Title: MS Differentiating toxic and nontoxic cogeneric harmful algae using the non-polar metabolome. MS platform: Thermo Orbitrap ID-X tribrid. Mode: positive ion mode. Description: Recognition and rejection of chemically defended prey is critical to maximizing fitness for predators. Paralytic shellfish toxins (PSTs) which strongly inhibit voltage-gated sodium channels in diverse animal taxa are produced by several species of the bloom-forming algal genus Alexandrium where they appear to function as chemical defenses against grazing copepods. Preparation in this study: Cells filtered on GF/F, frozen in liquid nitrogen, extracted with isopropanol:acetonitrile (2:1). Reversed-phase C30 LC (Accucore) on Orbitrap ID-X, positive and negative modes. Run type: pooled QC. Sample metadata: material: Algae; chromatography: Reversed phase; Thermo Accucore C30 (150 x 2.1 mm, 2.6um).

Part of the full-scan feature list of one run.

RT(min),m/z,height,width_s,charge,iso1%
4.40,814.635,8.5e5,6,-,-
4.40,792.590,6.4e5,3,1,58
4.40,1443.048,5.9e5,5,1,115
4.41,391.284,2.4e6,47,-,-
4.41,592.650,1.3e6,4,1,41
4.41,674.536,6.9e5,7,1,70
4.41,698.539,6.2e5,6,-,-
4.42,932.661,3.2e6,4,1,63
4.42,1297.955,2.3e6,4,1,72
4.42,614.481,1.3e6,5,1,30
4.42,1303.021,8.4e5,3,1,85
4.42,173.448,7.6e5,5,-,-
4.43,1002.739,1.4e6,4,1,76
4.43,965.600,1.1e6,4,1,69
4.44,761.677,2.4e6,5,1,48
4.44,563.467,2.3e6,6,1,35
4.44,545.456,1.8e6,6,1,36
4.44,608.525,1.4e6,6,1,57
4.44,1325.003,1.2e6,6,1,82
4.44,1016.755,9.5e5,5,1,75
4.44,677.619,9.5e5,4,1,33
4.44,960.692,9.3e5,4,1,63
4.44,635.572,8.8e5,4,1,39
4.44,392.288,6.9e5,13,-,-
4.45,569.435,2.2e6,5,1,43
4.45,908.239,2.1e6,3,1,54
4.45,540.535,5.7e5,6,-,-
4.46,1147.909,2.4e6,4,1,80
4.46,1180.021,1.4e6,3,1,58
4.46,733.645,9.0e5,6,1,58
4.46,749.533,7.4e5,5,1,49
4.46,1072.699,6.6e5,4,1,48
4.46,601.423,6.0e5,4,1,47
4.47,1174.956,1.1e6,4,1,76
4.47,577.519,9.6e5,6,1,45
4.48,771.573,1.4e6,4,-,-
4.48,912.635,5.9e5,9,1,72
4.48,626.535,5.9e5,8,-,-
4.48,825.549,4.6e6,3,1,49
4.48,775.549,2.3e6,4,1,49
4.48,797.530,2.3e6,3,1,43
4.48,603.535,2.2e6,4,1,47
4.48,1098.715,1.3e6,6,1,51
4.48,574.510,1.2e6,6,-,-
4.48,289.216,9.5e5,5,-,-
4.48,681.528,9.4e5,5,-,-
4.48,685.480,5.8e5,3,1,47
4.48,768.566,5.6e5,5,-,-
4.49,661.480,2.6e6,3,1,46
4.49,606.509,1.6e6,3,1,39
4.49,851.564,1.1e6,3,1,48
4.49,1197.924,8.3e5,4,1,81
4.49,611.465,7.7e5,3,1,37
4.49,694.541,6.5e5,4,1,51
4.49,684.556,5.5e5,4,1,51
4.50,846.609,2.0e6,4,1,71
4.50,668.525,1.4e6,6,1,55
4.50,772.574,1.1e6,4,1,49
4.50,592.494,1.1e6,3,1,38
4.50,814.619,7.5e5,3,-,-
4.50,872.603,7.2e5,3,1,41
4.50,640.530,6.9e5,5,1,49
4.50,597.449,6.7e5,3,-,-
4.50,922.677,6.3e5,4,1,50
4.50,534.452,6.1e5,3,-,-
4.51,609.449,4.6e6,5,1,46
4.51,1224.972,9.4e5,3,1,84
4.51,926.266,8.0e5,4,1,58
4.51,593.524,6.1e5,6,-,-
4.52,596.475,1.1e6,2,-,-
4.52,652.442,1.1e6,6,1,24
4.52,605.525,1.0e6,10,-,-
4.52,569.456,7.8e5,5,1,35
4.53,1221.924,2.3e6,4,1,81
4.53,369.352,1.2e6,6,-,-
4.53,587.467,7.8e5,6,-,-
4.54,285.242,4.8e6,5,1,20
4.54,1363.061,8.3e5,3,1,75
4.54,313.274,6.1e5,7,-,-
4.55,682.541,4.8e6,4,1,45
4.55,720.562,4.4e6,3,1,46
4.55,595.472,3.5e6,5,1,43
4.55,850.617,3.0e6,4,1,63
4.55,750.586,2.3e6,4,1,37
4.55,651.439,2.2e6,6,-,-
4.55,631.540,1.4e6,6,1,52
4.55,568.494,1.1e6,5,1,32
4.55,311.237,8.4e5,5,-,-
4.55,173.449,8.2e5,3,-,-
4.55,725.518,7.2e5,4,1,59
4.56,848.588,1.0e6,3,1,65
4.56,1250.949,9.4e5,5,1,30
4.56,703.452,5.9e5,6,1,56
4.57,756.599,1.2e6,5,1,57
4.58,1100.339,3.3e6,4,1,99
4.58,660.577,5.6e5,4,-,-
4.59,339.289,5.6e5,4,-,-
4.61,736.609,3.2e6,4,1,42
4.61,774.609,1.3e6,4,1,45
4.61,780.635,9.1e5,5,1,46
